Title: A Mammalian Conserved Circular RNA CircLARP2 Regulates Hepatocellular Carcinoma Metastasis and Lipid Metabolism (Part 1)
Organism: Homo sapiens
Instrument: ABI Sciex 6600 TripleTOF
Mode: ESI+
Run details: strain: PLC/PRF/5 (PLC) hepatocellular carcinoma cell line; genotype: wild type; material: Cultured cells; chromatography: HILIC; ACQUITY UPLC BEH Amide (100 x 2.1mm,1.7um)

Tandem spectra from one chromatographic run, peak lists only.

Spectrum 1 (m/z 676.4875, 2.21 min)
{"mz": [184.068,185.078,185.067],
 "h": [100,15,8]}

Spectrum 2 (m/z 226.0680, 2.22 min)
{"mz": [91.054,95.087,67.055,70.061,59.060,77.038,77.949,79.049,83.082,84.046,89.063,92.059,93.068,102.963,107.050,107.082,109.936,120.051,121.094,126.123,179.983,181.084,182.193],
 "h": [100,100,67,67,33,33,33,33,33,33,33,33,33,33,33,33,33,33,33,33,33,33,33]}

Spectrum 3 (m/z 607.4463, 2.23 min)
{"mz": [67.054,69.070,89.063,279.253,279.263,551.312,55.054,83.082,93.069,95.085,97.106,104.104,111.113,121.095,133.071,133.091,177.108,184.070,261.244,281.279,548.195,589.472,589.492],
 "h": [100,100,100,100,100,100,50,50,50,50,50,50,50,50,50,50,50,50,50,50,50,50,50]}

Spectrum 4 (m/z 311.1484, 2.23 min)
{"mz": [123.114,136.071,144.041,311.145],
 "h": [100,100,100,100]}

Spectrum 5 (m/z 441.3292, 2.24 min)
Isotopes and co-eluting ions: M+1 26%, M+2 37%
{"mz": [102.093,81.068],
 "h": [100,33]}

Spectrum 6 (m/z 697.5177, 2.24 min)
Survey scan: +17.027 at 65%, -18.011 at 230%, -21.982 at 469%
{"mz": [638.460,133.084,177.110,87.039,89.055,89.067,514.461,638.411,638.506,654.448,680.393,680.411,680.433],
 "h": [100,67,67,33,33,33,33,33,33,33,33,33,33]}

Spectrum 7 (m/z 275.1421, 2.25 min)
{"mz": [213.249,55.052,43.052,61.014,70.064,88.068],
 "h": [100,67,33,33,33,33]}

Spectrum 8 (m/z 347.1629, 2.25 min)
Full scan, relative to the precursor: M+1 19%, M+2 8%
{"mz": [154.123,244.149,69.066,95.080,97.011,107.083,112.034,137.089,184.126,195.080,212.103,212.136,261.088,273.121],
 "h": [100,67,33,33,33,33,33,33,33,33,33,33,33,33]}

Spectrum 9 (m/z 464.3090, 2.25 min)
{"mz": [292.285,292.306,343.033],
 "h": [100,100,100]}

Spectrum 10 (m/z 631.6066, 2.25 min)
{"mz": [631.601,140.150],
 "h": [100,20]}

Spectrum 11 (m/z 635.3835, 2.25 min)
{"mz": [89.062,133.088,157.092,177.114,184.071,265.154,307.310],
 "h": [100,100,50,50,50,50,50]}

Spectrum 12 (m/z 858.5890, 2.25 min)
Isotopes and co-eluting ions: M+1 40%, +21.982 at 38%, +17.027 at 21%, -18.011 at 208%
{"mz": [184.069,799.532,86.095,799.481,799.552],
 "h": [100,100,50,50,50]}

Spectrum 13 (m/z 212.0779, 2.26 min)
{"mz": [137.053,95.028,109.051,110.038,68.018,81.051,84.038,107.060,123.077,125.064,180.056],
 "h": [100,50,50,50,25,25,25,25,25,25,25]}

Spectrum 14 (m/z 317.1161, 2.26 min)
{"mz": [214.163,58.061,157.092,256.260,256.271,272.134],
 "h": [100,50,50,50,50,50]}

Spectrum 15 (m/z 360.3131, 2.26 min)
{"mz": [81.066,96.081,116.052,142.159],
 "h": [100,100,100,100]}

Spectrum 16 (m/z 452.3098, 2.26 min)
{"mz": [89.060,133.087,239.142,239.157],
 "h": [100,100,100,100]}

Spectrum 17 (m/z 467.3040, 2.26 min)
{"mz": [104.103],
 "h": [100]}

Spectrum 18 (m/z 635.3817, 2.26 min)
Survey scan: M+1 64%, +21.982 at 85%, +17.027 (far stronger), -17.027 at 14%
{"mz": [87.044,89.060,133.089,177.114,111.112,121.100,133.100,184.068,221.132,494.373,635.377],
 "h": [100,100,100,100,50,50,50,50,50,50,50]}

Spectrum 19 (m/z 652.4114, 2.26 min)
{"mz": [133.086,89.057,635.391,177.115,652.403,221.130,265.156,353.221,131.064,184.072,286.314,397.242,503.286,547.320,591.339,591.363,45.031,87.040,87.045,91.072,117.088,117.095,175.096,219.118,265.176,286.302,309.185,309.204],
 "h": [100,91,84,60,53,22,22,14,10,10,10,10,10,10,10,10,7,7,7,7,7,7,7,7,7,7,7,7]}

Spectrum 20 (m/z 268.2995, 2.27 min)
{"mz": [136.064,81.044,83.085,124.089,136.052,136.071],
 "h": [100,50,50,50,50,50]}

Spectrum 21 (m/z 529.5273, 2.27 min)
{"mz": [122.068,133.089,256.257,256.266,408.288],
 "h": [100,100,100,50,50]}

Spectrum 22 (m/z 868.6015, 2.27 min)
{"mz": [783.566,184.076,783.546,723.503,767.592,783.613,808.531,809.535,810.538,810.590,844.558,844.594,844.627,844.672],
 "h": [100,60,60,20,20,20,20,20,20,20,20,20,20,20]}

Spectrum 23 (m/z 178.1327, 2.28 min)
{"mz": [136.113,91.051,121.088,148.108,44.053,45.037,74.064,85.026,106.060,108.077,119.051,163.130],
 "h": [100,50,50,50,25,25,25,25,25,25,25,25]}

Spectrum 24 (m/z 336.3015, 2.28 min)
{"mz": [114.037,176.068,177.069,177.082,45.032,160.035,161.046,189.066,88.033,88.072,95.088,115.040,190.072,244.245],
 "h": [100,100,100,100,67,67,67,67,33,33,33,33,33,33]}

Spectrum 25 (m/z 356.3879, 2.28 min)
{"mz": [69.070,71.082,74.057,83.090,97.099,111.112],
 "h": [100,50,50,50,50,50]}

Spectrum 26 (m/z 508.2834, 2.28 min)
{"mz": [184.068,44.049,104.109,133.084,184.076,367.290,508.283],
 "h": [100,50,50,50,50,50,50]}

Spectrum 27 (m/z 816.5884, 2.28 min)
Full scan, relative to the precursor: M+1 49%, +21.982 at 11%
{"mz": [816.595,184.074,757.519,757.492,86.093,86.103,125.006,506.355,550.302,550.319,814.003,814.027,814.083],
 "h": [100,52,2,2,1,1,1,1,1,1,1,1,1]}

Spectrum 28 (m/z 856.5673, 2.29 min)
{"mz": [856.562,816.595,184.063,797.470,816.647,184.076,797.549,816.523,757.515,796.502,797.422,797.569,816.671],
 "h": [100,37,16,16,13,6,6,6,3,3,3,3,3]}

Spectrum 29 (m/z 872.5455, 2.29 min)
{"mz": [872.556,813.478,856.549,856.591,813.510,184.055,184.070,813.438,814.556,814.585,856.479,856.615],
 "h": [100,40,40,40,27,13,13,13,13,13,13,13]}

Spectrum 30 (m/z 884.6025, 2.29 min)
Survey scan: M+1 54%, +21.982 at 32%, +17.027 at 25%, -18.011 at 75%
{"mz": [884.602,825.526,184.068,184.076,783.567,825.554,824.529,825.498],
 "h": [100,44,29,29,29,29,15,15]}

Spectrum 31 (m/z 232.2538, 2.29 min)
{"mz": [161.080,160.074,133.091,146.060,118.061,132.083,41.036,44.049,57.069,62.058,67.052,69.037,87.024,91.052,104.995,105.063,106.075,132.073,133.050,150.054,150.076,162.087,175.096,176.105,184.206,212.230],
 "h": [100,17,11,7,5,3,2,2,2,2,2,2,2,2,2,2,2,2,2,2,2,2,2,2,2,2]}

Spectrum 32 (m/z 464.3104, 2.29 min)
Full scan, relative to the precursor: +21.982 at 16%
{"mz": [258.282,240.267,57.067,62.057,258.261,292.275,292.306,343.004],
 "h": [100,67,33,33,33,33,33,33]}

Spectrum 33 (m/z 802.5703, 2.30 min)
{"mz": [802.561,184.074,743.452,390.290,743.475,385.260,385.276,390.265,413.281,619.510,743.521,784.550],
 "h": [100,52,29,19,19,10,10,10,10,10,10,10]}

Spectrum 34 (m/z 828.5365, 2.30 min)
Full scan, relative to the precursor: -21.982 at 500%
{"mz": [828.537,769.454,645.466,645.494,811.527,385.274,769.396,802.533,811.483,825.918],
 "h": [100,18,5,5,5,3,3,3,3,3]}

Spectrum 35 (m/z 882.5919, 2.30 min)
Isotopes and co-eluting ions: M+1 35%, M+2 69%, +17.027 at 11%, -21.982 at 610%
{"mz": [882.580,823.492,846.638,699.526,846.568,184.061,797.533,824.565],
 "h": [100,27,27,18,18,9,9,9]}

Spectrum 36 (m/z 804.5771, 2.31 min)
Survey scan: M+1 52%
{"mz": [184.076,790.568,790.592,790.541,745.423,745.450,745.485,415.309,550.339,621.474,663.545,745.554,86.092,198.083,385.257,390.282,392.284,413.281,415.320,420.315,621.491,649.514,802.088],
 "h": [100,61,30,23,19,15,11,8,8,8,8,8,4,4,4,4,4,4,4,4,4,4,4]}

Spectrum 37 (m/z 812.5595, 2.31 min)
{"mz": [184.074,753.494,185.073,629.487,804.561,810.115,186.079,671.514,804.502,804.585,810.019,810.079,86.101,124.998,146.978,548.363,629.437,629.465,745.450,745.469,754.513,754.544,769.490,804.529],
 "h": [100,27,5,5,5,5,4,4,4,4,4,4,2,2,2,2,2,2,2,2,2,2,2,2]}

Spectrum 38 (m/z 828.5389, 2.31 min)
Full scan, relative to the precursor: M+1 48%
{"mz": [769.474,818.609,769.517,184.072,162.960,645.463,811.528,185.074,645.502,769.560,811.440,811.488,818.520],
 "h": [100,90,48,39,19,19,19,10,10,10,10,10,10]}

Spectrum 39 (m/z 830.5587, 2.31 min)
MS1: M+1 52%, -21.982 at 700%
{"mz": [830.565,184.068,771.479,828.545,771.538,828.598,647.503,827.995,828.582,645.523,647.471,647.556,769.470,827.934],
 "h": [100,24,13,6,5,4,3,3,3,1,1,1,1,1]}

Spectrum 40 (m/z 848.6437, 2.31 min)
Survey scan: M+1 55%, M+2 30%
{"mz": [848.639,184.078,789.474,789.427,842.587,104.103,124.989,125.005,568.318,665.487,789.443,789.522,790.568,842.522,842.640],
 "h": [100,29,9,6,6,3,3,3,3,3,3,3,3,3,3]}

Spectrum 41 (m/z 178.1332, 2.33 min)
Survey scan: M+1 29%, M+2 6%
{"mz": [178.135,91.059,70.061,91.065,108.082,118.064],
 "h": [100,32,16,16,16,16]}

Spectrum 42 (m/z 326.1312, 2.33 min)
{"mz": [45.034,87.048,89.055,89.064,133.084,238.092,280.144],
 "h": [100,33,33,33,33,33,33]}

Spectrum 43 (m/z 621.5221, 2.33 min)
{"mz": [89.062,184.063,293.282],
 "h": [100,50,50]}

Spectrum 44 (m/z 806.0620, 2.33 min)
{"mz": [184.069,385.277,623.508,747.497,776.578,86.096,385.260,98.983,104.106,124.994,185.069,478.325,496.363,568.369,622.512,623.529,665.549,746.460,747.451,776.547,776.590,803.992,804.016,804.056],
 "h": [100,5,5,5,5,3,3,2,2,2,2,2,2,2,2,2,2,2,2,2,2,2,2,2]}

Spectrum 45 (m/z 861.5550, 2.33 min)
{"mz": [184.070,806.576,185.075,806.556,702.492,806.524,702.451,806.624,858.868],
 "h": [100,36,27,27,18,18,9,9,9]}

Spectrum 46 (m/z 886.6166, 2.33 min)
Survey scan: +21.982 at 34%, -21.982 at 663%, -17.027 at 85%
{"mz": [184.069,827.576,828.586,262.058,804.542,827.466,827.539,828.518,870.529,870.566],
 "h": [100,100,100,50,50,50,50,50,50,50]}

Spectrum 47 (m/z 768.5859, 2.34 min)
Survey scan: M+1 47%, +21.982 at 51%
{"mz": [768.594,184.070,627.550,185.075,86.096,709.489,709.516],
 "h": [100,74,8,2,1,1,1]}

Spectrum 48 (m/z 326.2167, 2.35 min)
{"mz": [89.057],
 "h": [100]}

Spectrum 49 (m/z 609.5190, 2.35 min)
{"mz": [67.054,71.085,91.063,121.099,279.249,279.265,279.298,280.266,592.382,55.057,57.071,69.029,69.066,81.065,83.080,85.103,89.052,95.080,97.067,97.095,107.083,109.099,111.114,123.109,131.087,133.097,143.079,147.123],
 "h": [100,100,100,100,100,100,100,100,100,50,50,50,50,50,50,50,50,50,50,50,50,50,50,50,50,50,50,50]}

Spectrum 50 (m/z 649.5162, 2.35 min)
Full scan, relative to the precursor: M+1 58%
{"mz": [649.525,184.065,184.076,81.073,97.105,135.113,145.095,147.115,184.078],
 "h": [100,19,19,10,10,10,10,10,10]}

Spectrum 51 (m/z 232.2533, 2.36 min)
{"mz": [161.085,160.072,146.065,133.092,146.053,230.245,58.071,119.032,43.052,44.049,44.058,45.051,57.068,64.060,72.089,88.076,99.039,105.057,118.062,119.049,132.081,133.052,150.069,175.096,212.222,214.233,230.233],
 "h": [100,19,14,13,6,6,4,4,2,2,2,2,2,2,2,2,2,2,2,2,2,2,2,2,2,2,2]}
